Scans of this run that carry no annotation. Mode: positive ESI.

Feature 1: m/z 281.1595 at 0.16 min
```
84.0822 25
85.0401 12
88.1135 8
98.9762 49
100.9743 37
127.0855 28
138.0316 7
149.0178 9
152.9175 12
155.0573 7
155.1211 7
158.9951 18
159.0339 16
159.9997 9
160.0385 9
160.9963 30
161.0315 28
180.0748 14
194.1228 8
194.9252 15
196.1049 7
197.1009 27
197.1395 8
198.0851 17
198.1234 10
198.1591 19
221.0706 8
221.0885 13
222.0825 8
222.1241 7
222.1570 18
236.9370 24
239.1063 7
239.1517 48
239.1828 15
281.1618 100
```

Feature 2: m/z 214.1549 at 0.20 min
```
59.0658 1
70.0632 2
84.0777 4
85.0371 17
88.1072 1
101.1035 3
113.0296 43
113.0693 1
113.9460 2
127.0313 1
127.0813 41
128.0823 2
130.0928 2
131.0766 3
137.0700 1
155.0746 37
158.0184 1
172.1007 4
172.1367 6
172.9779 6
173.1195 1
197.0791 4
197.1200 100
197.1555 1
```

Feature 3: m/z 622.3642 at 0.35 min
```
112.8935 4
133.0836 3
177.1123 3
184.0779 4
252.8599 4
270.8295 3
292.8755 3
485.0966 3
488.0929 5
489.0926 8
517.0720 5
547.1060 9
549.1230 4
563.2277 3
587.3489 5
590.1222 18
604.2502 4
604.2745 3
605.3379 15
605.3720 6
622.3660 100
```

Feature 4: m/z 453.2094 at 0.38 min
```
112.8963 2
114.8928 1
136.9431 1
273.0081 1
294.8740 1
354.0461 2
354.9821 1
355.0528 11
355.1198 1
355.2017 1
370.0243 4
371.0280 35
371.1207 1
379.0348 2
393.0796 1
395.0097 1
453.2080 100
```

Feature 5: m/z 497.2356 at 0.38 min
```
112.8945 1
136.9396 31
202.9694 1
218.9428 20
234.9176 15
251.0386 1
300.9453 10
316.9205 33
317.1020 1
332.8937 6
370.0156 1
398.9225 10
399.0013 1
399.1289 2
414.8834 1
414.8991 1
414.9231 1
437.0008 4
497.2348 100
```

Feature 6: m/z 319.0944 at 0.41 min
```
94.9301 1
122.9231 1
136.9396 16
138.9379 27
218.9426 7
220.9053 1
220.9408 14
234.9174 1
236.9146 7
274.9082 2
319.0945 100
```

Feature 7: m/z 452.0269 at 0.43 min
```
332.0570 5
354.0503 35
370.0250 100
434.1426 1
435.2162 1
452.0272 50
```

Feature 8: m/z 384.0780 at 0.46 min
```
88.1110 1
100.1092 2
107.0729 5
136.0390 8
138.0542 66
152.0686 5
153.0789 17
156.0114 1
167.0048 3
168.0647 4
170.0837 3
182.0252 1
185.0520 2
200.0354 93
215.0002 2
236.0121 2
280.9651 3
293.9801 15
301.9587 1
302.0244 1
302.2114 2
320.1372 5
321.9664 1
323.9550 3
337.9686 11
339.9794 7
346.0219 8
349.1526 3
349.1993 1
349.2330 1
365.9616 2
366.0602 3
367.2020 2
367.2599 8
367.2804 2
384.0807 100
```

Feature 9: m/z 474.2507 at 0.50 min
```
59.0629 2
70.0675 1
88.0767 20
88.1132 26
105.0703 2
119.0863 1
121.0648 1
219.1731 1
267.1225 1
387.1781 9
414.0650 1
415.2101 2
474.2572 100
```

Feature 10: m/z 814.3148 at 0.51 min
```
425.1352 18
426.1369 36
427.1353 100
428.1375 80
453.1655 7
814.3103 32
```

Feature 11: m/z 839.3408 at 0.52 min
```
425.1347 44
453.1651 100
839.3359 12
```

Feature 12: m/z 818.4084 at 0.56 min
```
105.0706 2
119.0863 11
135.0810 3
267.1230 2
281.1382 6
295.1193 2
387.1805 30
397.2037 2
404.2063 17
415.2111 100
432.2376 48
818.4092 23
```

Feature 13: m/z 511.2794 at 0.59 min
```
97.0759 30
98.9250 2
100.1148 2
437.1973 24
453.1633 100
511.2845 27
```

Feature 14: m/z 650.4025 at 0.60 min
```
119.0850 4
133.0649 1
135.0792 1
203.1426 1
219.1736 55
235.1792 6
236.1346 2
236.1833 4
247.2044 1
281.1357 1
415.2108 16
432.2361 2
437.1879 3
453.1649 2
650.3998 100
```

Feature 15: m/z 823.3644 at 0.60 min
```
409.1605 25
437.1928 100
453.1656 3
823.3641 29
```

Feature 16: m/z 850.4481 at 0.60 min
```
119.0850 19
120.0892 10
121.0920 1
135.0811 4
136.0834 3
147.0665 1
281.1377 5
282.1451 6
283.1425 3
284.1467 3
295.1084 2
296.1180 2
298.1260 2
397.1949 2
399.2057 3
415.2121 34
416.2121 100
417.2168 99
418.2183 70
419.2227 27
432.2361 16
433.2422 36
434.2404 45
435.1546 3
435.2467 34
436.1670 2
436.2315 6
436.2502 11
437.1631 1
437.1948 4
438.1766 1
438.2060 3
453.1748 4
454.1702 1
635.3621 2
850.4512 84
```

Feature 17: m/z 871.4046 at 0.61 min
```
437.1925 2
453.1650 11
454.1699 25
455.1668 84
456.1698 100
457.1712 61
```

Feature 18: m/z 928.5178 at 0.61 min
```
415.2103 5
453.1568 1
454.1641 1
512.6812 1
513.1779 12
514.1813 12
514.3143 100
868.3676 3
```

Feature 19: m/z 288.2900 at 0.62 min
```
55.0573 1
58.0701 2
69.0709 2
81.0709 1
83.0866 1
84.0819 1
93.0673 1
95.0851 2
97.1017 2
99.0806 1
102.0951 1
109.1000 2
111.1134 1
113.0971 1
121.1040 1
123.1177 1
133.1030 1
135.0437 1
135.1156 1
137.1345 1
175.1494 1
193.1559 1
202.0580 1
203.0625 2
207.2103 2
214.2549 2
217.1928 3
221.1501 2
225.2192 2
235.2042 3
239.1645 1
253.1808 1
253.2160 32
271.1984 2
271.2262 13
288.2888 100
```

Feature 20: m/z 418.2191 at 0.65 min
```
91.0557 1
92.0580 1
105.0681 1
107.0845 1
108.0904 1
109.0938 1
115.0556 1
117.0668 1
118.0739 2
119.0857 48
120.0893 43
121.0925 12
122.0946 2
129.0521 1
133.0651 3
134.0702 1
135.0792 5
136.0836 5
137.0872 3
138.0891 1
149.0701 1
236.1523 1
253.1510 1
281.1340 1
282.1451 2
283.1425 2
284.1441 2
297.1280 1
298.1332 1
383.2177 1
400.2162 1
401.1531 1
401.2025 2
401.2478 1
418.2200 100
```

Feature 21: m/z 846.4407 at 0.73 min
```
119.0858 11
135.0806 5
281.1387 12
295.1180 3
397.2014 4
413.8912 1
415.2104 100
432.2372 33
846.4395 12
```

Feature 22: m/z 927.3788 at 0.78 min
```
379.1054 2
437.1926 1
453.1573 24
513.1219 4
513.1792 100
513.3620 1
867.3618 56
927.3790 62
```

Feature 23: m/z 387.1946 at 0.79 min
```
57.0749 1
71.0517 1
77.0462 1
83.0506 4
105.0704 3
128.0637 1
133.0625 3
146.1057 1
157.0988 2
158.1083 1
159.1133 1
173.1283 1
175.0154 32
176.0170 1
181.0270 2
183.1181 1
201.1251 2
202.1318 2
215.1405 1
219.1396 1
227.0469 4
231.0766 4
257.0578 3
258.0613 4
275.0676 9
313.1177 13
314.1229 41
327.0698 1
327.0851 1
330.1129 1
331.1300 79
352.1975 2
369.1932 1
370.1865 55
387.1921 100
```

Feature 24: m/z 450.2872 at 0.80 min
```
98.9842 4
119.0855 2
147.1131 1
166.0886 1
208.9523 3
210.9523 2
318.9238 1
320.9210 4
322.9147 4
329.1936 1
337.0157 2
349.0944 1
349.1788 1
393.0798 1
394.0895 3
397.2997 2
397.3175 1
404.3582 1
405.1461 2
406.2282 3
406.2461 1
409.1673 1
409.1789 1
415.0799 1
415.3128 2
421.2499 2
432.3508 1
432.8880 20
433.1603 11
433.3268 1
450.2901 100
```

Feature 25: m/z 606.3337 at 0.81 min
```
100.1130 4
331.1293 3
377.0961 1
387.1919 3
395.1013 5
433.1523 4
451.1641 47
550.2675 24
606.3307 100
```

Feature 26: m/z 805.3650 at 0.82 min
```
391.1829 11
421.2218 1
437.1925 100
805.3667 36
```

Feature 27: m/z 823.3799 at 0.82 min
```
407.1837 3
408.1849 4
409.1684 38
437.1927 100
438.1962 4
439.2014 4
453.1676 8
454.1672 4
455.1687 8
823.3731 54
```

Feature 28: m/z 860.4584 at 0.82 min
```
119.0848 6
133.0997 6
149.0866 1
281.1339 2
295.1174 2
295.1487 5
411.2127 2
415.2074 16
415.2250 6
427.8645 1
429.2241 100
432.2324 5
437.1860 1
438.2086 2
445.2200 3
446.1109 2
446.2523 49
453.1559 2
453.1889 1
454.1580 1
454.1786 2
800.1540 2
860.4485 14
```

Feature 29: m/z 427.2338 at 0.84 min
```
59.0634 22
83.0906 1
88.1107 1
89.0628 1
100.1093 9
101.1180 1
119.0862 6
131.0822 2
133.0822 4
161.1296 1
196.1255 2
283.1738 2
284.1729 2
367.1631 9
373.3079 3
391.3241 14
392.2857 3
409.3361 6
410.3114 4
410.3288 6
427.2327 100
```

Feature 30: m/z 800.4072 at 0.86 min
```
119.0859 9
133.0622 2
135.0820 3
173.0934 4
183.1239 2
201.1254 3
219.1037 4
251.1307 2
281.1375 9
295.1190 2
304.2952 1
313.1229 6
351.2011 2
351.3000 2
369.1815 53
386.2075 24
386.2376 4
397.2016 4
399.1921 1
399.2103 3
402.2169 1
415.2088 100
416.2158 2
416.2325 2
432.2357 24
437.1950 1
438.1998 1
454.1692 2
783.1898 2
783.3864 3
```

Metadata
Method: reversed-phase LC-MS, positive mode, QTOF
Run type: pooled QC
Project: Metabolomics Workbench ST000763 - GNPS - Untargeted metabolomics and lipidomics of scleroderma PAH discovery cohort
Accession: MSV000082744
